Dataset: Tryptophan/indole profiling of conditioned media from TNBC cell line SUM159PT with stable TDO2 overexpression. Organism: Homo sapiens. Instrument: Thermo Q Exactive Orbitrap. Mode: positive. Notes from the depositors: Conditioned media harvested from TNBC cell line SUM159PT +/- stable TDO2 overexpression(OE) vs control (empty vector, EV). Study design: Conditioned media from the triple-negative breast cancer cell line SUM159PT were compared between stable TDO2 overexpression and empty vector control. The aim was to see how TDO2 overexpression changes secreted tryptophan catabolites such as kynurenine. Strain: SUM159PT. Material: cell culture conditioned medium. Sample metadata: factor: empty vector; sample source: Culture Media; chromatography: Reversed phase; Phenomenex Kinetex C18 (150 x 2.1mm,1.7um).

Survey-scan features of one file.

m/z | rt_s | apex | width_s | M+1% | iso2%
198.185 | 113 | 1.1e5 | 2 | - | -
384.295 | 113 | 9.3e4 | 1 | - | -
289.248 | 113 | 9.3e4 | 2 | - | -
255.206 | 113 | 8.3e4 | 2 | - | -
415.232 | 113 | 8.1e4 | 1 | - | -
782.567 | 113 | 7.2e4 | 11 | - | -
450.269 | 113 | 7.0e4 | 1 | - | -
367.269 | 113 | 6.3e4 | 1 | - | -
180.174 | 113 | 6.1e4 | 1 | - | -
206.190 | 113 | 5.5e4 | 4 | - | -
433.242 | 113 | 5.4e4 | 1 | - | -
330.227 | 113 | 4.8e4 | 1 | - | -
367.172 | 113 | 4.2e4 | 3 | - | -
199.133 | 113 | 4.1e4 | 4 | - | -
362.217 | 113 | 3.7e4 | 3 | - | -
181.158 | 113 | 3.7e4 | 2 | - | -
84.508 | 113 | 3.6e4 | 4 | - | -
744.552 | 113 | 3.6e4 | 1 | - | -
327.179 | 113 | 3.1e4 | 2 | - | -
163.148 | 113 | 3.0e4 | 2 | - | -
299.269 | 113 | 2.8e4 | 2 | - | -
746.604 | 113 | 2.8e4 | 4 | - | -
806.496 | 113 | 2.7e4 | 5 | - | -
772.584 | 113 | 2.5e4 | 7 | - | -
731.605 | 113 | 2.4e4 | 5 | - | -
814.687 | 113 | 2.1e4 | 7 | - | -
346.258 | 113 | 2.1e4 | 6 | - | -
245.211 | 113 | 2.0e4 | 4 | - | -
272.233 | 113 | 1.9e4 | 3 | - | -
133.063 | 113 | 1.8e4 | 3 | - | -
746.567 | 113 | 1.4e4 | 5 | - | -
285.289 | 113 | 1.1e5 | 2 | - | -
152.016 | 113 | 4.1e4 | 2 | - | -
316.284 | 113 | 3.7e4 | 1 | - | -
172.152 | 113 | 2.5e4 | 5 | - | -
290.268 | 114 | 6.1e4 | 2 | - | -
235.169 | 114 | 1.3e4 | 3 | - | -
300.216 | 114 | 1.3e4 | 2 | - | -
152.047 | 114 | 1.1e4 | 4 | - | -
344.243 | 114 | 9.0e3 | 4 | - | -
786.600 | 114 | 5.5e5 | 7 | 47 | -
761.588 | 114 | 3.8e5 | 7 | 34 | -
810.600 | 114 | 1.7e5 | 9 | - | -
288.289 | 114 | 1.6e5 | 2 | 19 | -
355.063 | 114 | 1.5e5 | 5 | 21 | -
833.515 | 114 | 1.3e5 | 7 | - | -
272.258 | 114 | 1.2e5 | 2 | - | -
293.195 | 114 | 7.1e4 | 2 | - | -
811.667 | 114 | 6.9e4 | 6 | - | -
736.575 | 114 | 6.1e4 | 7 | 24 | -
809.514 | 114 | 6.0e4 | 7 | 29 | -
315.178 | 114 | 4.9e4 | 2 | - | -
288.253 | 114 | 4.8e4 | 2 | - | -
808.583 | 114 | 4.6e4 | 10 | - | -
758.569 | 114 | 4.2e4 | 8 | - | -
756.551 | 114 | 3.6e4 | 4 | - | -
783.571 | 114 | 3.4e4 | 11 | 62 | 26
310.222 | 114 | 3.3e4 | 2 | - | -
141.127 | 114 | 3.2e4 | 6 | - | -
223.144 | 114 | 3.1e4 | 1 | - | -
185.153 | 114 | 2.8e4 | 2 | - | -
87.398 | 114 | 2.4e4 | 5 | - | -
81.617 | 114 | 2.3e4 | 4 | - | -
167.143 | 114 | 2.2e4 | 2 | - | -
420.763 | 114 | 2.0e4 | 4 | - | -
745.557 | 114 | 1.9e4 | 3 | - | -
286.273 | 114 | 1.8e4 | 4 | - | -
90.977 | 114 | 1.7e4 | 4 | - | -
325.162 | 114 | 1.7e4 | 2 | - | -
790.621 | 114 | 1.7e4 | 5 | - | -
774.599 | 114 | 1.5e4 | 6 | - | -
281.247 | 114 | 1.3e4 | 2 | - | -
257.174 | 114 | 1.3e4 | 4 | - | -
117.070 | 114 | 1.3e4 | 1 | - | -
219.976 | 114 | 1.2e4 | 2 | - | -
314.341 | 114 | 1.2e4 | 2 | - | -
255.195 | 114 | 1.2e4 | 4 | - | -
81.729 | 114 | 1.1e4 | 5 | - | -
139.075 | 114 | 1.1e4 | 3 | - | -
188.128 | 114 | 9.7e3 | 2 | - | -
787.663 | 114 | 9.4e3 | 4 | - | -
92.500 | 114 | 9.0e3 | 4 | - | -
239.117 | 115 | 1.9e5 | 2 | 15 | -
200.237 | 115 | 6.2e4 | 2 | - | -
835.529 | 115 | 3.0e4 | 7 | - | -
227.200 | 115 | 2.6e4 | 4 | - | -
183.149 | 115 | 2.3e4 | 3 | - | -
231.159 | 115 | 1.8e4 | 2 | - | -
298.201 | 115 | 1.8e4 | 3 | - | -
104.107 | 115 | 1.7e4 | 2 | - | -
374.290 | 115 | 1.1e4 | 3 | - | -
730.536 | 115 | 1.0e4 | 3 | - | -
768.588 | 115 | 1.0e4 | 4 | - | -
341.195 | 115 | 7.4e3 | 3 | - | -
302.115 | 115 | 5.6e4 | 2 | - | -
191.128 | 115 | 2.1e4 | 2 | - | -
230.247 | 116 | 5.0e5 | 2 | 14 | -
423.288 | 116 | 1.6e5 | 2 | 24 | -
214.253 | 116 | 7.6e4 | 2 | - | -
257.057 | 116 | 6.0e4 | 2 | - | -
236.162 | 116 | 2.9e4 | 2 | - | -
215.164 | 116 | 2.5e4 | 4 | - | -
298.083 | 116 | 1.6e4 | 2 | - | -
404.264 | 116 | 1.1e4 | 2 | - | -
769.555 | 116 | 9.5e3 | 2 | - | -
860.534 | 116 | 8.7e3 | 3 | - | -
150.128 | 116 | 7.3e3 | 3 | - | -
161.132 | 116 | 7.1e3 | 2 | - | -
84.057 | 116 | 2.5e5 | 2 | - | -
214.180 | 116 | 2.2e5 | 2 | 14 | -
788.612 | 116 | 1.4e5 | 7 | 38 | -
240.232 | 116 | 9.2e4 | 2 | - | -
811.604 | 116 | 9.0e4 | 9 | 55 | -
813.682 | 116 | 4.5e4 | 9 | - | -
84.508 | 116 | 3.8e4 | 6 | - | -
228.268 | 116 | 3.3e4 | 2 | - | -
254.247 | 116 | 3.2e4 | 4 | - | -
299.184 | 116 | 2.7e4 | 2 | - | -
365.277 | 116 | 2.6e4 | 2 | - | -
259.237 | 116 | 2.4e4 | 2 | - | -
339.177 | 116 | 2.3e4 | 2 | - | -
780.553 | 116 | 2.0e4 | 4 | 42 | -
191.104 | 116 | 1.8e4 | 2 | - | -
84.619 | 116 | 1.6e4 | 4 | - | -
757.554 | 116 | 1.5e4 | 4 | - | -
258.206 | 116 | 1.4e4 | 3 | - | -
766.537 | 116 | 1.4e4 | 5 | - | -
474.269 | 116 | 1.1e4 | 3 | - | -
87.510 | 116 | 1.1e4 | 6 | - | -
704.521 | 116 | 1.0e4 | 6 | - | -
173.153 | 116 | 9.7e3 | 1 | - | -
807.499 | 116 | 9.6e3 | 4 | - | -
337.200 | 116 | 9.2e3 | 2 | - | -
786.658 | 116 | 9.1e3 | 6 | - | -
832.579 | 116 | 8.8e3 | 6 | - | -
95.166 | 116 | 8.4e3 | 4 | - | -
327.271 | 116 | 8.2e3 | 2 | - | -
878.493 | 116 | 8.0e3 | 6 | - | -
271.190 | 116 | 7.4e3 | 3 | - | -
724.527 | 116 | 7.3e3 | 2 | - | -
282.910 | 116 | 7.0e3 | 3 | - | -
754.537 | 116 | 6.7e3 | 3 | - | -
806.568 | 116 | 6.4e3 | 5 | - | -
678.506 | 116 | 6.2e3 | 2 | - | -
317.196 | 116 | 5.2e4 | 2 | - | -
295.226 | 116 | 3.8e4 | 3 | 22 | -
144.138 | 116 | 2.7e4 | 2 | - | -
334.222 | 116 | 1.1e4 | 3 | - | -
720.552 | 116 | 9.2e3 | 4 | - | -
720.588 | 116 | 7.0e3 | 2 | - | -
269.258 | 117 | 2.2e5 | 2 | 18 | -
331.247 | 117 | 7.8e4 | 2 | 14 | -
322.186 | 117 | 4.4e4 | 2 | - | -
277.128 | 117 | 4.1e4 | 1 | - | -
299.110 | 117 | 3.9e4 | 1 | - | -
313.237 | 117 | 2.5e4 | 2 | - | -
329.316 | 117 | 2.3e4 | 2 | - | -
353.230 | 117 | 1.9e4 | 2 | - | -
732.608 | 117 | 4.9e3 | 4 | - | -
302.305 | 117 | 1.2e5 | 2 | 19 | -
163.112 | 117 | 1.8e4 | 3 | - | -
181.158 | 117 | 1.2e4 | 2 | - | -
194.117 | 117 | 6.2e3 | 3 | - | -
354.318 | 117 | 5.6e3 | 2 | - | -
149.023 | 118 | 6.1e4 | 2 | - | -
270.315 | 118 | 2.5e4 | 2 | - | -
225.196 | 118 | 2.2e4 | 2 | - | -
223.096 | 118 | 2.0e4 | 2 | - | -
203.052 | 118 | 6.5e3 | 2 | - | -
136.022 | 118 | 6.4e4 | 3 | - | -
163.075 | 118 | 5.2e4 | 3 | - | -
268.263 | 118 | 1.0e4 | 4 | - | -
120.025 | 118 | 3.4e3 | 9 | - | -
250.177 | 119 | 5.0e4 | 2 | 11 | 4
261.109 | 119 | 4.9e4 | 2 | - | -
239.127 | 119 | 3.7e4 | 2 | - | -
193.159 | 119 | 2.7e4 | 2 | - | -
211.169 | 119 | 2.6e4 | 2 | - | -
273.253 | 119 | 2.1e4 | 2 | - | -
175.148 | 119 | 1.7e4 | 2 | - | -
229.180 | 119 | 1.6e4 | 2 | - | -
272.222 | 119 | 1.2e4 | 2 | - | -
210.185 | 119 | 7.9e3 | 3 | - | -
342.227 | 119 | 4.8e3 | 2 | - | -
794.568 | 119 | 3.1e3 | 13 | - | -
785.515 | 119 | 3.1e3 | 3 | - | -
304.299 | 119 | 9.9e4 | 2 | 22 | -
84.081 | 120 | 9.2e4 | 2 | - | -
84.057 | 120 | 6.0e4 | 5 | - | -
272.258 | 120 | 4.5e4 | 3 | 21 | -
258.279 | 120 | 2.8e4 | 3 | 19 | -
191.164 | 120 | 1.9e4 | 2 | - | -
233.110 | 120 | 9.1e3 | 4 | - | -
282.279 | 120 | 5.6e3 | 5 | - | -
242.284 | 120 | 4.7e3 | 2 | - | -
182.154 | 120 | 7.0e4 | 2 | 11 | -
279.093 | 120 | 4.3e4 | 2 | - | -
283.237 | 120 | 1.5e4 | 3 | - | -
256.299 | 120 | 9.6e3 | 2 | - | -
195.174 | 120 | 8.4e3 | 2 | - | -
